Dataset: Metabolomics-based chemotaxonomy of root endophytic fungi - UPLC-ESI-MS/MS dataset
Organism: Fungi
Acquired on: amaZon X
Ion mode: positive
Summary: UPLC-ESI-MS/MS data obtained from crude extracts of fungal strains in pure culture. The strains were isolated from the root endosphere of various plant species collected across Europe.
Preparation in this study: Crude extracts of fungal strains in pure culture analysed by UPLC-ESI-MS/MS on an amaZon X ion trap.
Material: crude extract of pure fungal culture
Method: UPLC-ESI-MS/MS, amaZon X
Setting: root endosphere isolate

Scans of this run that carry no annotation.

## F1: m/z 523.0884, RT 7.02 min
505.063 <999>
487.133 <818>
221.059 <762>
503.110 <570>
504.133 <533>
506.160 <272>
233.076 <272>
488.072 <256>
289.007 <243>
286.991 <230>
469.167 <205>
273.045 <167>
421.072 <160>
485.142 <151>
486.114 <135>
507.279 <128>
222.051 <119>
479.127 <103>

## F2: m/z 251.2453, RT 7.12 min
141.057 <999>
177.063 <382>
175.065 <268>
147.124 <148>
219.029 <116>
189.099 <115>
191.010 <78>
157.111 <74>
133.096 <68>
142.115 <47>
173.093 <35>

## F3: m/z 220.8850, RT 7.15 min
173.074 <999>
201.105 <446>
175.108 <268>
185.065 <248>
203.102 <244>
161.075 <197>
111.036 <163>
183.095 <105>
135.065 <94>
190.950 <94>
179.068 <93>
159.067 <84>
202.001 <83>
133.039 <76>
174.192 <75>
105.044 <67>
148.899 <67>
176.976 <61>

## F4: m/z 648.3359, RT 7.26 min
391.887 <999>
392.864 <179>
334.929 <162>
362.864 <158>
361.853 <131>
364.933 <129>
335.972 <114>
312.019 <105>
334.001 <97>
521.014 <83>
310.812 <78>
393.870 <74>
489.012 <70>
360.852 <68>
519.928 <63>
451.429 <61>
307.970 <61>
458.980 <59>

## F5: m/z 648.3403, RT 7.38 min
391.937 <999>
392.925 <286>
334.921 <233>
629.030 <139>
364.952 <134>
631.040 <111>
361.941 <106>
362.918 <92>
628.030 <79>
585.018 <71>
393.883 <70>
333.900 <61>
603.135 <54>
321.929 <54>
630.193 <53>
520.961 <45>
612.969 <42>
629.926 <42>

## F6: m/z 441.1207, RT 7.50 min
423.235 <999>
421.210 <779>
405.181 <492>
424.208 <354>
422.211 <311>
281.107 <297>
267.122 <273>
285.143 <226>
209.111 <220>
403.195 <180>
245.123 <172>
395.231 <140>
227.137 <128>
419.024 <123>
225.113 <113>
406.206 <100>
409.142 <93>
283.161 <92>

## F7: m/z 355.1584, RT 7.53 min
335.110 <999>
249.111 <517>
336.130 <322>
175.967 <264>
277.065 <259>
292.896 <245>
309.119 <229>
337.102 <228>
177.005 <172>
286.104 <169>
271.022 <164>
213.079 <151>
265.132 <150>
216.927 <144>
243.144 <141>
181.147 <138>
328.686 <138>
295.117 <129>

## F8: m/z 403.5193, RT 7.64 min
367.080 <999>
341.052 <623>
327.070 <516>
385.100 <389>
368.086 <240>
359.052 <215>
342.088 <140>
271.009 <136>
347.027 <132>
328.032 <129>
384.087 <118>
295.118 <99>
284.977 <97>
323.062 <84>
386.038 <79>
273.081 <66>
272.102 <62>
311.029 <55>

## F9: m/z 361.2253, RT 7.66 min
343.108 <999>
285.034 <886>
317.044 <369>
221.009 <138>
299.014 <128>
323.077 <113>
259.059 <112>
341.001 <108>
341.216 <107>
325.008 <107>
342.041 <106>
301.117 <102>
261.859 <91>
207.037 <89>
242.986 <82>
217.021 <79>
290.987 <76>
344.135 <69>

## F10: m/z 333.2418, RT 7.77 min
288.977 <999>
305.006 <715>
289.930 <198>
306.034 <138>
306.992 <84>
315.092 <61>
295.147 <33>

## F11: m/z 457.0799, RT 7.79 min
439.188 <999>
437.171 <938>
421.241 <568>
438.151 <372>
440.212 <318>
420.201 <291>
422.240 <252>
419.219 <242>
403.191 <221>
173.052 <148>
409.182 <118>
315.057 <114>
281.049 <109>
404.218 <106>
319.107 <100>
411.225 <98>
289.166 <97>
396.164 <90>

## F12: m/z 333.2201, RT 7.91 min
305.032 <999>
288.983 <871>
313.154 <544>
314.161 <338>
297.092 <222>
306.897 <221>
314.912 <149>
219.116 <119>
255.151 <109>
258.209 <108>
304.051 <98>
185.084 <91>
269.159 <90>
160.979 <89>
306.044 <84>
295.262 <84>
287.267 <80>
226.991 <78>

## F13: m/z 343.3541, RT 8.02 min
240.181 <999>
285.094 <165>
325.055 <112>
324.241 <110>
324.013 <84>
230.117 <81>
307.136 <71>
220.920 <69>
253.135 <67>
241.117 <55>
319.928 <51>
175.917 <49>
314.166 <44>
256.897 <43>
297.898 <43>
310.340 <43>
242.303 <41>
321.356 <39>

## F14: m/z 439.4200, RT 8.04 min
421.200 <999>
422.210 <287>
403.211 <135>
265.172 <125>
393.179 <122>
423.201 <115>
405.238 <104>
420.234 <102>
333.162 <89>
387.250 <77>
281.069 <74>
345.231 <73>
207.105 <72>
404.160 <72>
263.152 <67>
283.079 <67>
335.189 <67>
299.072 <66>

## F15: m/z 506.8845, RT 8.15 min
489.193 <999>
490.182 <303>
471.220 <224>
472.240 <72>
487.075 <69>
488.271 <56>
286.992 <49>
453.217 <47>
285.142 <43>
365.110 <39>
435.166 <38>
407.217 <38>
221.046 <34>
425.226 <33>

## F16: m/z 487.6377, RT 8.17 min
469.081 <999>
471.169 <540>
453.191 <220>
470.144 <213>
468.258 <169>
347.127 <155>
311.079 <120>
283.078 <120>
435.210 <106>
451.037 <93>
365.061 <92>
251.002 <90>
363.115 <79>
407.160 <77>
425.173 <73>
329.126 <71>
265.140 <71>
391.068 <67>

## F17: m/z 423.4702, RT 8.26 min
407.217 <999>
389.193 <669>
351.087 <326>
369.053 <232>
337.118 <230>
319.102 <213>
309.233 <192>
277.072 <184>
265.161 <168>
355.166 <166>
353.126 <154>
347.233 <153>
405.254 <133>
386.994 <132>
249.058 <130>
227.002 <123>
295.173 <103>
283.114 <98>

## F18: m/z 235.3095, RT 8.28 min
191.125 <999>
159.116 <949>
189.102 <647>
203.055 <643>
176.082 <401>
175.112 <290>
147.129 <265>
185.106 <252>
217.072 <235>
207.066 <231>
157.075 <170>
131.106 <132>
161.102 <105>
193.075 <97>
179.070 <59>
165.038 <55>
135.102 <46>
141.086 <44>

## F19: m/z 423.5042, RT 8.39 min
405.231 <999>
335.183 <205>
404.123 <190>
353.176 <189>
387.186 <184>
406.155 <176>
407.163 <172>
377.157 <137>
379.127 <118>
395.246 <102>
267.158 <92>
321.187 <85>
283.101 <83>
295.071 <79>
365.228 <76>
337.183 <74>
206.975 <72>
281.064 <69>

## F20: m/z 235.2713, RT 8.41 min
191.101 <999>
159.094 <694>
189.094 <518>
203.017 <499>
175.079 <393>
176.071 <335>
147.061 <325>
207.150 <270>
217.051 <218>
157.111 <169>
185.075 <144>
161.031 <103>
133.120 <103>
193.089 <103>
215.092 <81>
130.981 <75>
205.035 <73>
144.082 <71>

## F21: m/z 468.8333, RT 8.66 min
235.098 <999>
233.102 <430>
451.173 <429>
452.194 <206>
234.122 <155>
450.210 <137>
449.177 <128>
425.150 <104>
433.237 <74>
405.131 <72>
257.010 <63>
407.191 <59>
434.130 <54>
157.047 <53>
251.187 <51>
399.125 <47>
172.999 <46>
297.119 <46>

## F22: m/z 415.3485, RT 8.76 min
119.102 <999>
295.021 <304>
120.035 <168>
397.055 <121>
133.014 <86>
277.002 <84>
127.024 <75>
279.020 <68>
251.146 <47>
398.084 <36>
246.880 <33>
150.959 <31>

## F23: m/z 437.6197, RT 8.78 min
303.079 <999>
421.203 <678>
403.176 <404>
419.199 <331>
420.220 <259>
393.156 <247>
391.190 <213>
418.896 <205>
304.097 <185>
243.078 <137>
418.147 <127>
281.075 <122>
392.206 <122>
225.057 <121>
218.946 <106>
299.145 <105>
301.056 <104>
353.084 <104>

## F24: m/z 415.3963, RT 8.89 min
119.089 <999>
397.117 <258>
295.018 <159>
396.180 <147>
133.055 <90>
277.071 <73>
120.117 <69>
247.025 <55>
301.051 <46>
370.147 <42>
310.147 <40>
398.075 <36>
397.363 <34>
259.007 <34>
353.151 <32>
145.031 <31>
127.055 <30>

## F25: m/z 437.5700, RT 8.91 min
421.181 <999>
419.163 <917>
283.101 <693>
418.238 <620>
285.146 <529>
420.178 <450>
403.161 <442>
393.219 <402>
303.088 <401>
365.168 <335>
273.203 <233>
297.116 <232>
401.096 <218>
245.087 <214>
284.086 <214>
391.182 <211>
227.012 <210>
390.096 <206>

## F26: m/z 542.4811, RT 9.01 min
524.181 <999>
526.203 <440>
525.151 <416>
462.146 <356>
293.203 <347>
448.134 <340>
391.179 <340>
418.192 <316>
373.159 <292>
481.212 <264>
321.137 <250>
506.165 <221>
303.156 <197>
463.087 <196>
343.212 <174>
333.227 <172>
279.168 <172>
360.171 <169>

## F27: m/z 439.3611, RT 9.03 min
421.217 <999>
422.210 <331>
403.231 <192>
420.215 <126>
405.192 <122>
393.145 <116>
423.203 <99>
281.137 <97>
283.162 <79>
297.165 <79>
243.066 <71>
299.049 <66>
345.132 <64>
303.104 <63>
395.233 <60>
323.086 <59>
333.063 <58>
263.029 <55>

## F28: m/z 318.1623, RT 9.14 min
300.218 <999>
282.272 <741>
265.224 <102>
301.211 <57>
252.161 <52>
299.144 <44>
270.318 <41>
264.238 <37>

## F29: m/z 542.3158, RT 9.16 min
522.289 <999>
524.209 <920>
526.177 <749>
409.295 <706>
523.220 <687>
293.037 <619>
525.225 <556>
481.142 <343>
323.076 <328>
508.188 <270>
506.211 <265>
498.215 <239>
377.140 <232>
505.202 <228>
499.145 <203>
410.198 <196>
305.070 <192>
480.169 <192>

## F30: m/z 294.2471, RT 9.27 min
276.227 <999>
264.279 <790>
259.223 <363>
104.989 <294>
217.171 <233>
277.154 <199>
275.031 <176>
275.205 <162>
274.054 <162>
137.111 <139>
133.118 <107>
121.111 <105>
260.119 <99>
165.085 <98>
177.042 <83>
161.079 <71>
265.059 <69>
123.049 <66>

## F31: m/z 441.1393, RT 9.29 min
267.137 <999>
423.214 <904>
285.146 <735>
405.234 <480>
421.171 <471>
265.118 <327>
283.101 <315>
223.100 <301>
424.257 <249>
268.174 <243>
161.141 <238>
209.119 <224>
249.157 <177>
323.130 <171>
295.148 <159>
299.119 <158>
247.119 <138>
207.097 <133>

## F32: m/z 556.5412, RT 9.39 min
496.272 <999>
538.959 <988>
538.124 <536>
540.168 <417>
525.968 <296>
528.219 <247>
525.000 <242>
539.931 <235>
537.240 <181>
514.041 <152>
284.015 <143>
497.206 <142>
527.981 <141>
510.244 <140>
541.647 <132>
434.171 <132>
466.147 <121>
343.870 <118>

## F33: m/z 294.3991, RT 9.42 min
275.179 <999>
277.151 <902>
259.274 <332>
109.139 <275>
170.052 <246>
235.064 <209>
287.116 <197>
165.184 <183>
215.173 <179>
137.099 <168>
265.084 <162>
179.122 <150>
276.246 <148>
284.991 <140>
231.076 <139>
142.990 <134>
257.119 <132>
279.087 <130>

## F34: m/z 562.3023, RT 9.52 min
526.211 <999>
544.185 <995>
509.181 <751>
527.174 <428>
545.143 <424>
446.188 <377>
510.153 <246>
508.210 <211>
420.258 <156>
543.165 <142>
447.135 <122>
403.159 <119>
491.144 <101>
546.089 <101>
481.157 <96>
293.098 <89>
528.171 <86>
511.214 <83>

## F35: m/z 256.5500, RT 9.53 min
237.046 <999>
238.092 <260>
111.116 <68>
171.022 <66>
244.149 <53>
149.025 <34>

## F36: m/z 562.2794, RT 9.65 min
544.205 <999>
545.144 <610>
543.177 <328>
526.185 <276>
546.155 <226>
509.159 <200>
527.035 <96>
508.246 <93>
438.121 <81>
527.281 <71>
517.193 <69>
525.128 <67>
490.223 <56>
447.178 <55>
478.170 <49>
422.200 <49>
542.301 <48>
481.184 <47>

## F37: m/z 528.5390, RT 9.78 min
510.269 <999>
492.261 <363>
511.151 <358>
512.269 <285>
509.194 <234>
323.244 <173>
493.316 <132>
513.167 <120>
485.314 <118>
500.193 <90>
484.251 <85>
483.244 <82>
404.140 <78>
419.193 <71>
402.333 <68>
403.244 <67>
384.228 <64>
495.276 <61>

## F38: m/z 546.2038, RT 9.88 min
528.285 <999>
526.207 <923>
529.193 <760>
527.162 <643>
511.177 <367>
530.216 <299>
510.229 <259>
295.155 <159>
500.322 <146>
512.180 <142>
377.177 <129>
290.096 <126>
508.172 <125>
509.268 <122>
504.292 <114>
488.178 <111>
514.203 <109>
499.271 <106>

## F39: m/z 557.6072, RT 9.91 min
540.234 <999>
539.215 <521>
229.093 <418>
541.265 <417>
538.243 <319>
512.183 <195>
526.323 <154>
319.246 <134>
279.194 <130>
521.317 <127>
525.078 <121>
511.230 <115>
409.220 <115>
539.455 <111>
522.272 <105>
510.124 <105>
416.148 <99>
540.489 <86>

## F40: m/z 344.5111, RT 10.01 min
120.129 <999>
300.287 <861>
102.114 <410>
301.321 <260>
327.178 <70>
121.088 <64>
282.298 <45>
103.095 <39>

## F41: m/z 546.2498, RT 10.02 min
529.180 <999>
530.157 <389>
528.234 <268>
393.276 <154>
526.250 <145>
527.243 <143>
394.252 <97>
411.278 <64>
511.233 <64>
483.194 <57>
501.263 <53>
510.250 <51>
482.238 <45>
375.235 <36>
307.069 <31>
255.129 <31>

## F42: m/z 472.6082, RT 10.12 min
216.117 <999>
454.352 <403>
198.095 <209>
217.118 <143>
455.346 <109>
300.278 <87>
436.340 <63>
282.227 <38>
199.100 <35>

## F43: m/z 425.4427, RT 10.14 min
267.106 <999>
406.266 <899>
244.088 <723>
245.083 <703>
285.130 <607>
209.082 <561>
243.090 <520>
407.190 <431>
227.094 <257>
268.092 <214>
187.076 <206>
408.258 <175>
197.053 <151>
257.060 <126>
249.107 <115>
286.075 <110>
246.157 <90>
210.043 <85>

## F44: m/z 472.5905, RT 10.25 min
216.107 <999>
454.359 <454>
455.267 <240>
198.087 <171>
453.274 <159>
359.152 <126>
233.051 <99>
217.112 <74>
436.308 <67>
165.148 <59>
300.230 <57>
452.892 <50>
456.259 <42>
326.073 <42>
277.276 <33>
419.108 <32>

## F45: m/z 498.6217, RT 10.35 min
480.340 <999>
481.292 <293>
236.109 <109>
482.300 <67>

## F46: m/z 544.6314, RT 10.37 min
526.184 <999>
527.190 <562>
528.190 <400>
509.186 <216>
529.172 <196>
255.111 <189>
511.201 <175>
375.220 <157>
508.272 <157>
483.180 <135>
445.157 <125>
510.177 <101>
482.186 <96>
525.270 <86>
500.115 <84>
393.219 <84>
465.253 <81>
481.184 <72>

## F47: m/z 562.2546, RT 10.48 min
544.290 <999>
545.187 <832>
526.206 <529>
509.190 <361>
527.229 <323>
546.143 <229>
514.300 <211>
510.236 <141>
543.155 <116>
497.205 <102>
481.206 <97>
528.174 <90>
388.274 <73>
406.290 <68>
491.177 <56>
515.336 <53>
498.186 <52>
508.233 <51>

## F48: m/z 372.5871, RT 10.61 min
283.251 <999>
354.328 <526>
116.145 <335>
353.290 <305>
300.247 <296>
284.287 <255>
355.168 <190>
282.185 <188>
335.292 <151>
310.136 <86>
326.081 <78>
336.227 <63>
255.078 <55>
317.336 <50>
311.238 <49>
337.330 <48>
266.301 <38>
267.190 <37>

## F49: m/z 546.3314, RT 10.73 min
529.164 <999>
530.142 <303>
511.202 <126>
255.113 <76>
483.175 <63>
510.182 <56>
531.212 <55>
512.207 <55>
499.191 <47>
528.227 <46>
237.030 <36>
467.317 <34>
493.190 <31>

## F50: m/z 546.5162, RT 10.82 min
529.174 <999>
511.178 <381>
530.191 <300>
255.141 <291>
510.225 <265>
483.289 <193>
492.247 <150>
512.211 <112>
493.224 <86>
256.134 <84>
528.143 <76>
467.293 <74>
343.175 <56>
468.223 <52>
499.194 <47>
405.127 <45>
465.187 <43>
500.219 <43>

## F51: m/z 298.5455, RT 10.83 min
279.140 <999>
280.170 <393>
261.222 <193>
180.090 <112>
183.081 <88>
135.178 <72>
133.084 <59>
169.115 <56>
171.093 <56>
187.142 <48>
265.178 <41>
165.117 <38>
225.084 <37>
124.840 <34>
227.133 <34>
173.033 <32>
263.116 <31>

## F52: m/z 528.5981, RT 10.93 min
510.234 <999>
255.130 <734>
511.230 <559>
512.240 <501>
422.196 <230>
482.280 <220>
335.266 <196>
256.150 <180>
254.091 <153>
483.276 <113>
498.179 <112>
229.175 <110>
311.206 <110>
485.248 <107>
404.242 <89>
493.177 <81>
492.226 <80>
467.245 <77>

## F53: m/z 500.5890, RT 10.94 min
482.342 <999>
483.322 <333>
485.230 <132>
236.105 <89>
484.306 <73>

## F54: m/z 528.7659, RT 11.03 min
512.192 <999>
510.227 <978>
335.199 <887>
511.202 <829>
336.162 <158>
311.227 <154>
485.192 <98>
255.083 <89>
229.144 <84>
444.182 <75>
467.267 <51>
482.260 <47>
484.355 <46>
254.083 <41>
363.112 <41>
493.189 <39>
494.357 <37>
498.143 <34>

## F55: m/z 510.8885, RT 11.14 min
377.281 <999>
493.189 <987>
495.234 <986>
255.110 <890>
482.227 <887>
311.205 <877>
361.157 <855>
467.231 <719>
492.176 <711>
363.117 <608>
404.147 <479>
229.144 <454>
378.281 <413>
494.273 <409>
483.215 <379>
386.185 <362>
362.119 <359>
444.226 <353>

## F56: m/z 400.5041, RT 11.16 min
144.130 <999>
300.279 <434>
282.278 <175>
382.356 <172>
145.155 <86>
301.212 <76>
283.278 <48>
364.383 <40>
383.282 <34>

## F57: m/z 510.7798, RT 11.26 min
495.255 <999>
377.332 <515>
491.282 <430>
327.153 <241>
311.188 <240>
492.221 <220>
494.295 <165>
493.295 <151>
444.204 <138>
378.289 <120>
383.280 <109>
229.177 <97>
257.131 <96>
482.277 <76>
255.143 <73>
466.146 <67>
256.117 <62>
300.882 <60>

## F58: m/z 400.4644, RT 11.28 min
144.127 <999>
300.285 <371>
147.056 <310>
381.260 <216>
353.237 <155>
382.132 <131>
383.054 <103>
282.312 <97>
121.110 <87>
145.122 <85>
382.359 <65>
297.314 <65>
344.178 <56>
164.010 <54>
271.163 <53>
369.335 <51>
304.951 <49>
275.237 <48>

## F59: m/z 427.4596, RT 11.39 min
409.278 <999>
285.136 <388>
410.224 <277>
303.173 <271>
357.139 <182>
163.058 <167>
267.170 <155>
301.157 <149>
249.111 <144>
339.190 <138>
391.308 <130>
363.155 <126>
307.201 <114>
179.051 <113>
245.128 <109>
197.070 <107>
225.133 <106>
175.060 <103>

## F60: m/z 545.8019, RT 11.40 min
526.200 <999>
528.230 <757>
527.213 <707>
529.205 <398>
510.224 <332>
508.194 <215>
511.229 <172>
255.106 <167>
323.199 <162>
483.230 <150>
509.201 <141>
436.140 <112>
256.132 <92>
500.148 <90>
335.184 <89>
481.109 <88>
498.164 <88>
281.159 <81>

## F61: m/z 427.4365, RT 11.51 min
409.248 <999>
410.305 <311>
303.179 <306>
285.143 <296>
408.300 <291>
391.271 <199>
301.172 <180>
311.264 <173>
339.143 <172>
381.249 <142>
147.033 <122>
321.125 <119>
327.145 <119>
297.168 <118>
187.129 <116>
175.175 <115>
286.156 <112>
149.108 <100>

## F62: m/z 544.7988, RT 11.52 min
526.229 <999>
527.227 <478>
528.160 <313>
478.176 <216>
442.214 <207>
508.152 <120>
323.227 <98>
255.154 <90>
509.137 <83>
500.222 <79>
510.237 <79>
443.174 <73>
295.215 <71>
482.182 <61>
332.002 <61>
483.244 <61>
511.175 <60>
321.228 <60>

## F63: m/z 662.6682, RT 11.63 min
336.116 <999>
549.214 <968>
449.166 <433>
550.199 <243>
337.115 <201>
218.117 <131>
450.175 <65>
354.090 <63>
551.223 <32>

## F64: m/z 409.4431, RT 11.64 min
267.095 <999>
391.186 <766>
309.158 <613>
213.056 <284>
321.132 <267>
268.149 <201>
392.203 <195>
307.180 <179>
310.125 <169>
295.118 <142>
251.075 <139>
195.114 <128>
223.176 <115>
249.103 <113>
263.166 <112>
265.090 <97>
373.240 <95>
296.176 <94>

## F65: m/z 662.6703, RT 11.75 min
549.223 <999>
336.154 <770>
551.198 <408>
607.271 <314>
449.139 <271>
550.184 <235>
645.132 <228>
644.254 <186>
337.107 <181>
495.209 <173>
556.205 <162>
354.121 <153>
643.249 <146>
218.099 <108>
627.288 <99>
608.259 <91>
236.012 <76>
552.293 <75>

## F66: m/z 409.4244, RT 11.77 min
391.251 <999>
334.083 <928>
267.081 <847>
378.161 <682>
335.066 <635>
268.125 <439>
321.140 <263>
211.081 <252>
309.141 <242>
251.111 <238>
392.211 <220>
390.146 <216>
381.303 <204>
339.205 <203>
325.179 <189>
393.244 <182>
285.146 <145>
225.071 <136>

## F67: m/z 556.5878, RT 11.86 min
538.235 <999>
380.031 <879>
420.252 <774>
539.320 <763>
286.111 <728>
157.053 <552>
421.172 <548>
200.136 <463>
442.133 <417>
416.054 <416>
505.303 <381>
526.460 <380>
540.343 <359>
389.098 <348>
389.270 <345>
521.408 <327>
227.178 <308>
511.147 <294>

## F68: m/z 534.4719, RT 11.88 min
516.271 <999>
517.289 <281>
283.175 <232>
349.140 <61>
252.057 <54>
518.323 <52>
213.150 <51>
367.191 <42>
284.226 <40>
168.028 <37>
424.184 <33>
354.212 <32>
307.209 <31>
234.074 <30>

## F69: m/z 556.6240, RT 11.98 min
420.164 <999>
538.230 <477>
380.160 <449>
421.162 <277>
389.173 <224>
539.210 <165>
286.078 <146>
540.226 <146>
459.220 <146>
390.195 <135>
274.067 <95>
447.218 <78>
460.133 <64>
376.103 <58>
446.081 <57>
381.184 <50>
231.060 <49>
300.048 <49>

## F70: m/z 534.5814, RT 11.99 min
516.259 <999>
283.218 <396>
517.242 <342>
367.222 <168>
213.154 <122>
307.200 <109>
252.086 <91>
284.224 <89>
349.237 <53>
234.073 <47>
518.334 <47>
368.167 <41>
424.233 <32>

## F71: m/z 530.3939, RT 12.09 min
462.205 <999>
512.246 <961>
513.216 <677>
323.236 <501>
463.230 <301>
295.202 <224>
305.217 <205>
495.212 <199>
514.227 <198>
324.207 <168>
281.198 <135>
422.185 <86>
460.251 <84>
448.189 <70>
314.076 <65>
255.180 <64>
306.200 <63>
407.207 <60>

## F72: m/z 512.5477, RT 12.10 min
323.189 <999>
335.209 <382>
324.212 <335>
295.215 <259>
404.198 <255>
305.205 <245>
494.216 <218>
484.257 <213>
297.226 <159>
229.181 <155>
429.215 <149>
406.238 <133>
227.155 <125>
495.143 <123>
377.218 <107>
171.124 <102>
281.154 <96>
306.186 <70>

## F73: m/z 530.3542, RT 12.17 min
462.199 <999>
512.240 <912>
513.210 <705>
323.216 <428>
463.167 <273>
305.166 <196>
295.195 <189>
281.289 <144>
495.205 <143>
324.183 <140>
514.145 <139>
255.098 <101>
422.176 <94>
448.192 <89>
460.172 <84>
407.271 <78>
314.102 <76>
511.265 <69>

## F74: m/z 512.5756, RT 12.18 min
323.177 <999>
295.284 <498>
406.179 <409>
404.171 <401>
484.276 <354>
494.237 <327>
297.082 <316>
305.208 <283>
377.256 <272>
335.034 <267>
324.169 <237>
241.162 <218>
229.171 <216>
255.143 <197>
495.198 <180>
485.326 <176>
378.213 <165>
429.162 <164>
